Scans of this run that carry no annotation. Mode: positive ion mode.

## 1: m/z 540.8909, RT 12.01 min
64.979 (5), 123.044 (7), 177.090 (6), 195.100 (14), 197.078 (6), 200.956 (100), 201.961 (6), 205.047 (7), 223.098 (8), 226.953 (11), 235.134 (5), 237.073 (4), 237.112 (7), 253.107 (5), 256.274 (5), 277.151 (8), 293.140 (9), 295.156 (5), 311.153 (7), 313.132 (5), 336.932 (43), 345.165 (5), 353.171 (8), 450.234 (5), 538.268 (6), 538.331 (5), 538.381 (5), 539.291 (11)

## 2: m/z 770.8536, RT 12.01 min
158.967 (26), 165.051 (5), 181.081 (5), 193.082 (9), 195.102 (12), 200.957 (11), 209.084 (7), 216.923 (9), 218.926 (6), 226.956 (100), 227.955 (9), 253.104 (6), 267.124 (8), 268.131 (5), 277.143 (7), 294.933 (8), 344.871 (6), 362.934 (29), 363.932 (6), 417.019 (5), 430.919 (23), 498.913 (6), 566.903 (8), 598.871 (5), 767.482 (5)

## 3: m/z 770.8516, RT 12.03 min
90.978 (5), 158.964 (10), 197.079 (7), 200.957 (8), 209.081 (5), 211.098 (6), 216.930 (8), 226.954 (100), 285.045 (5), 293.138 (10), 294.937 (8), 297.168 (5), 311.149 (6), 325.166 (6), 337.161 (5), 349.176 (8), 351.189 (6), 362.934 (32), 367.176 (7), 383.169 (7), 383.217 (5), 404.918 (5), 409.230 (6), 430.922 (22), 452.234 (5), 494.938 (6), 701.593 (5), 767.736 (5)

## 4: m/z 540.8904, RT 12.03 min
90.978 (5), 123.043 (14), 158.966 (7), 163.080 (5), 177.095 (5), 181.088 (9), 195.099 (6), 197.080 (8), 200.956 (100), 209.085 (5), 216.926 (14), 223.096 (7), 226.955 (12), 235.130 (6), 237.109 (8), 256.270 (7), 268.966 (7), 295.120 (5), 295.156 (8), 309.176 (5), 336.934 (21), 351.183 (8), 404.920 (5), 409.230 (5), 477.197 (5), 538.280 (8), 539.221 (5), 539.295 (14)

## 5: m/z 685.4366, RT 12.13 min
80.947 (17), 90.978 (27), 121.062 (13), 123.043 (18), 137.057 (13), 158.965 (32), 180.079 (18), 193.084 (28), 195.104 (13), 197.081 (19), 200.960 (12), 216.924 (100), 217.082 (13), 218.924 (47), 226.956 (81), 235.136 (14), 237.113 (15), 251.126 (13), 265.150 (15), 267.124 (22), 293.101 (16), 295.124 (14), 295.164 (15), 344.874 (17), 553.262 (14), 683.354 (18), 683.411 (13), 683.648 (43)

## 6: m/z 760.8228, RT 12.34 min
90.976 (11), 123.044 (7), 158.965 (16), 193.081 (5), 197.082 (5), 200.957 (9), 207.098 (5), 216.926 (39), 218.922 (10), 226.955 (100), 227.959 (6), 237.116 (5), 253.101 (5), 277.151 (5), 283.120 (9), 293.145 (5), 325.133 (5), 352.908 (16), 354.900 (5), 362.932 (22), 363.931 (6), 420.897 (7), 422.896 (7), 430.926 (10), 453.221 (6), 623.318 (5), 757.658 (5), 757.697 (5)

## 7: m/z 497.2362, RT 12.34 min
90.978 (66), 123.041 (25), 158.966 (100), 165.054 (7), 177.092 (9), 193.089 (9), 195.106 (5), 209.085 (6), 226.956 (64), 237.116 (5), 251.129 (4), 254.114 (6), 295.160 (8), 299.129 (5), 426.214 (5), 495.224 (6), 495.259 (8)

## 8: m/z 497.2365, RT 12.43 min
90.978 (71), 121.065 (5), 123.044 (13), 123.084 (6), 137.057 (10), 138.057 (5), 158.966 (100), 179.065 (6), 179.106 (7), 193.086 (16), 195.097 (8), 197.080 (5), 209.083 (7), 226.955 (72), 251.129 (9), 279.136 (5), 295.122 (5), 307.155 (7), 309.175 (11), 367.187 (5), 381.169 (8), 495.230 (5), 495.280 (6)

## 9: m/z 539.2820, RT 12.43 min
64.977 (9), 90.978 (15), 103.014 (6), 121.059 (5), 123.046 (6), 132.989 (14), 137.060 (13), 158.964 (6), 181.088 (9), 195.060 (7), 200.956 (100), 221.117 (9), 223.096 (8), 231.065 (6), 237.116 (15), 249.110 (7), 251.100 (7), 256.272 (24), 269.142 (6), 275.138 (6), 279.165 (6), 293.173 (6), 295.160 (8), 297.163 (6), 311.301 (12), 335.178 (7), 337.170 (9), 407.211 (7)

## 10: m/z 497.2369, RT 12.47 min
83.061 (9), 90.978 (100), 123.045 (12), 123.082 (4), 132.991 (5), 137.060 (11), 138.066 (4), 139.077 (4), 158.966 (71), 166.064 (4), 177.094 (5), 179.075 (6), 181.086 (5), 195.105 (6), 205.087 (4), 209.079 (4), 223.134 (5), 226.956 (34), 237.112 (8), 251.095 (6), 253.107 (4), 293.140 (4), 295.163 (5), 307.124 (4), 309.134 (4), 318.798 (4), 351.177 (4), 365.161 (6)

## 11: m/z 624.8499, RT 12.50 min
90.979 (6), 123.044 (3), 158.967 (11), 200.954 (7), 216.926 (15), 218.924 (5), 226.955 (29), 285.144 (3), 295.161 (3), 478.003 (7), 540.018 (19), 558.030 (5), 622.047 (100), 623.049 (27)

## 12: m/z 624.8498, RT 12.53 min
158.966 (13), 181.084 (4), 200.956 (6), 216.928 (11), 218.924 (10), 226.956 (23), 352.904 (3), 540.019 (9), 558.027 (3), 622.043 (100), 623.046 (18)

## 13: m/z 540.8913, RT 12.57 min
64.980 (9), 90.978 (9), 121.063 (8), 123.042 (25), 178.098 (7), 179.069 (9), 181.087 (10), 193.092 (11), 195.099 (10), 197.081 (9), 200.955 (100), 216.932 (9), 226.954 (7), 237.114 (12), 251.132 (11), 253.109 (12), 256.271 (13), 277.145 (6), 277.180 (6), 279.136 (6), 279.160 (7), 295.159 (8), 309.133 (8), 309.178 (6), 311.301 (15), 351.185 (6), 409.223 (8), 538.274 (7)

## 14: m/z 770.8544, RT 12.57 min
123.043 (7), 158.967 (10), 195.104 (6), 200.953 (9), 216.924 (4), 226.956 (100), 227.961 (5), 237.109 (5), 253.114 (4), 272.116 (4), 293.142 (4), 294.946 (4), 295.129 (3), 295.162 (4), 298.983 (6), 352.912 (3), 362.934 (29), 364.935 (4), 369.157 (3), 395.107 (3), 397.093 (3), 430.920 (29), 497.248 (3), 498.908 (5), 564.853 (4), 572.867 (3), 767.453 (5)

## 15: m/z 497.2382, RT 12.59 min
83.061 (11), 90.978 (100), 123.044 (26), 137.059 (9), 158.967 (72), 163.077 (6), 165.052 (7), 178.096 (6), 193.091 (6), 195.104 (5), 209.083 (12), 216.930 (6), 226.956 (56), 227.959 (6), 228.963 (6), 233.120 (6), 235.139 (9), 237.111 (14), 251.149 (6), 253.109 (10), 265.110 (8), 277.147 (5), 309.143 (6), 333.173 (8), 379.217 (8), 495.275 (5)

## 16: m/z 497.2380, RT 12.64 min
90.978 (75), 97.066 (8), 109.070 (6), 121.063 (11), 123.044 (14), 137.059 (12), 139.076 (8), 141.093 (6), 158.966 (100), 175.038 (6), 177.089 (6), 181.086 (13), 193.087 (14), 195.107 (7), 209.084 (22), 219.103 (7), 226.956 (85), 235.092 (6), 237.116 (15), 251.162 (6), 253.108 (7), 267.127 (16), 281.106 (6), 293.143 (12), 318.798 (7), 351.183 (7), 367.182 (9), 495.270 (9)

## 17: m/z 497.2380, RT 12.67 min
83.061 (13), 90.978 (84), 123.043 (24), 137.060 (12), 158.967 (100), 161.020 (8), 163.077 (7), 177.095 (6), 179.073 (11), 181.086 (13), 193.084 (6), 197.084 (8), 209.081 (5), 211.097 (6), 226.954 (62), 237.117 (18), 239.094 (8), 249.116 (7), 253.146 (6), 265.116 (6), 267.127 (6), 291.160 (13), 296.161 (7), 323.190 (5), 369.200 (8), 431.380 (7), 495.287 (5), 495.577 (6)

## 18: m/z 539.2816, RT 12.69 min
80.951 (6), 83.060 (6), 123.043 (15), 124.048 (6), 128.958 (7), 158.967 (6), 163.079 (6), 165.056 (8), 177.094 (6), 179.073 (9), 181.085 (9), 193.096 (6), 195.103 (7), 200.956 (100), 209.081 (12), 216.928 (7), 226.956 (8), 237.111 (7), 249.114 (7), 249.146 (6), 251.132 (14), 256.267 (23), 266.116 (6), 284.301 (11), 293.139 (13), 311.301 (19), 409.235 (6), 537.261 (13)

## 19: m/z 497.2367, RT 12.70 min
83.060 (5), 90.977 (95), 121.066 (6), 123.047 (12), 137.058 (6), 158.967 (100), 179.070 (5), 193.090 (4), 195.074 (4), 195.099 (9), 209.083 (4), 223.096 (5), 226.955 (72), 235.100 (5), 237.119 (8), 251.097 (7), 251.126 (6), 253.111 (6), 267.126 (6), 309.180 (5), 317.225 (4), 318.803 (5), 336.816 (5), 350.170 (4), 351.189 (6), 354.167 (4), 363.793 (4), 495.258 (8)

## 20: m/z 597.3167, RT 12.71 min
90.975 (9), 123.043 (13), 124.049 (6), 125.018 (6), 137.061 (8), 158.968 (35), 181.087 (13), 187.035 (6), 190.926 (7), 191.033 (7), 195.103 (10), 197.083 (8), 200.956 (100), 209.079 (7), 218.922 (6), 226.957 (41), 235.133 (7), 237.117 (17), 251.124 (6), 267.122 (7), 283.272 (7), 295.159 (12), 311.300 (9), 326.911 (6), 351.185 (8), 394.893 (7), 595.324 (12), 597.323 (9)

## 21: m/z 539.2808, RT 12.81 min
64.978 (13), 123.044 (19), 158.970 (7), 181.085 (13), 193.129 (7), 195.103 (9), 200.957 (100), 205.049 (7), 209.080 (11), 221.118 (7), 223.099 (14), 226.954 (6), 237.113 (11), 256.267 (7), 265.116 (9), 279.125 (9), 279.162 (8), 284.301 (11), 291.168 (6), 292.165 (6), 295.158 (18), 307.160 (10), 311.298 (7), 335.158 (6), 405.166 (6), 479.273 (6), 537.281 (7), 537.350 (8)

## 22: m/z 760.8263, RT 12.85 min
123.044 (10), 158.965 (14), 181.087 (4), 197.085 (8), 200.957 (13), 207.103 (6), 216.928 (35), 218.925 (14), 225.949 (4), 226.957 (100), 253.111 (6), 283.118 (4), 284.917 (7), 294.941 (5), 336.941 (5), 352.909 (31), 354.902 (4), 362.936 (24), 363.939 (6), 420.899 (15), 422.892 (7), 430.924 (10), 434.960 (4), 472.918 (5), 488.888 (8), 489.905 (7), 624.866 (5), 758.426 (5)

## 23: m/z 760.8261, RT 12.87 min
90.978 (17), 123.045 (6), 125.023 (5), 138.067 (5), 158.969 (12), 181.087 (7), 200.955 (9), 209.084 (5), 216.928 (34), 218.928 (10), 226.956 (100), 227.963 (6), 237.118 (6), 255.125 (5), 279.134 (5), 288.954 (5), 294.950 (17), 295.156 (7), 336.934 (8), 352.904 (20), 354.903 (11), 362.935 (19), 367.185 (6), 420.895 (20), 422.898 (7), 430.922 (7), 757.626 (5), 757.718 (6)

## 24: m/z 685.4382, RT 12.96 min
90.978 (19), 104.996 (10), 137.062 (19), 158.967 (48), 181.088 (29), 193.086 (12), 198.960 (12), 200.954 (15), 210.090 (14), 216.930 (100), 218.927 (21), 226.959 (99), 237.112 (28), 239.094 (14), 251.130 (14), 253.111 (10), 267.163 (13), 279.170 (12), 286.915 (13), 325.164 (11), 351.150 (13), 362.935 (10), 383.172 (10), 404.926 (13), 409.194 (10), 556.895 (10), 683.342 (10), 683.655 (42)

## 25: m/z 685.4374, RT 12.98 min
90.978 (16), 123.043 (56), 137.060 (16), 158.966 (18), 197.080 (11), 200.954 (13), 211.102 (12), 213.111 (10), 216.929 (54), 218.924 (14), 226.958 (100), 237.114 (36), 238.118 (10), 256.956 (11), 267.124 (10), 274.991 (10), 277.147 (18), 336.928 (11), 337.185 (13), 351.190 (13), 352.901 (17), 376.229 (11), 397.196 (17), 410.868 (10), 555.096 (10), 683.661 (21)

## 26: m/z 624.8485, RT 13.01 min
90.979 (6), 158.969 (10), 181.089 (3), 200.958 (8), 216.927 (7), 218.923 (4), 226.955 (28), 295.158 (5), 323.158 (3), 331.959 (5), 352.906 (4), 413.993 (5), 540.025 (13), 558.034 (3), 622.049 (100), 623.050 (18)

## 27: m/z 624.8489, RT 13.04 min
90.978 (4), 158.967 (11), 200.958 (8), 216.929 (9), 226.957 (17), 237.118 (3), 331.963 (3), 393.984 (3), 540.022 (6), 622.045 (100), 623.046 (16)

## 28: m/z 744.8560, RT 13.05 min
83.061 (38), 158.965 (12), 178.066 (5), 179.068 (6), 181.087 (7), 197.078 (6), 200.956 (100), 216.922 (13), 226.958 (40), 237.114 (5), 276.894 (5), 294.945 (6), 309.180 (10), 310.933 (5), 336.935 (62), 349.668 (7), 352.911 (5), 367.184 (9), 404.922 (19), 410.865 (6), 472.916 (21), 481.236 (6), 522.848 (5), 741.650 (7), 742.646 (6)

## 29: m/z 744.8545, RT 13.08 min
64.978 (7), 83.062 (58), 123.043 (6), 137.060 (9), 158.967 (6), 165.054 (6), 193.089 (6), 200.957 (100), 209.086 (12), 216.923 (9), 218.924 (8), 226.956 (54), 310.938 (6), 336.937 (60), 337.127 (6), 359.176 (5), 385.173 (6), 404.928 (25), 472.913 (22), 473.918 (6), 514.461 (5), 540.896 (8), 685.455 (5)

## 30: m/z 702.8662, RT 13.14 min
90.979 (5), 158.967 (19), 226.957 (100), 227.960 (3), 294.947 (5), 362.937 (14), 430.927 (5)

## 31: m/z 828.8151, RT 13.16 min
90.979 (13), 158.968 (23), 195.108 (6), 200.962 (14), 216.929 (19), 218.924 (10), 226.957 (100), 227.963 (15), 294.947 (15), 336.931 (9), 352.905 (40), 353.919 (7), 354.901 (11), 362.935 (38), 363.933 (8), 404.927 (6), 420.897 (41), 422.897 (25), 430.927 (50), 472.915 (21), 488.886 (14), 490.878 (8), 540.908 (11), 556.890 (7), 566.909 (12), 608.895 (7), 624.883 (9), 634.904 (7)

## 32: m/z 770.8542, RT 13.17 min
90.978 (6), 158.967 (15), 226.957 (100), 294.948 (11), 362.937 (45), 363.942 (3), 430.927 (28), 498.915 (4)

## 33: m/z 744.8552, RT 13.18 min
83.061 (11), 123.047 (3), 158.966 (6), 200.958 (90), 226.956 (28), 268.948 (5), 336.935 (100), 337.941 (3), 362.937 (7), 378.926 (4), 404.849 (4), 404.929 (27), 406.939 (3), 430.924 (4), 472.915 (14), 473.926 (3), 514.908 (7), 540.906 (4), 582.890 (3)

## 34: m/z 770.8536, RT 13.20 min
90.979 (6), 158.966 (11), 226.957 (100), 227.961 (8), 294.944 (6), 362.937 (44), 430.925 (26), 498.919 (5), 566.905 (3)

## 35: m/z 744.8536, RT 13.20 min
83.063 (5), 158.970 (4), 200.956 (100), 201.966 (3), 226.955 (19), 336.935 (69), 337.937 (4), 404.927 (19), 446.908 (5), 472.918 (10)

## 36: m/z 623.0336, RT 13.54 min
289.943 (6), 329.958 (4), 331.955 (8), 349.962 (4), 351.958 (7), 393.965 (14), 413.977 (9), 415.971 (10), 416.955 (4), 455.982 (16), 457.975 (5), 475.992 (14), 477.989 (36), 478.983 (4), 540.005 (99), 541.010 (13), 558.016 (31), 623.033 (100)

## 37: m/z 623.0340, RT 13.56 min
289.940 (5), 290.929 (5), 331.950 (6), 351.960 (7), 353.956 (6), 393.969 (15), 395.968 (5), 413.975 (8), 415.970 (11), 455.991 (17), 475.994 (18), 477.988 (33), 478.990 (4), 540.005 (96), 541.011 (8), 558.018 (29), 623.032 (100)

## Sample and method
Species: Homo sapiens
MS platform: maXis
Preparation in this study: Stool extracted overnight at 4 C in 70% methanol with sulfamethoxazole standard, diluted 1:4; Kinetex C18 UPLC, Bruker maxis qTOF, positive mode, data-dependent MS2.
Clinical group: Crohn's disease
Material: feces
Data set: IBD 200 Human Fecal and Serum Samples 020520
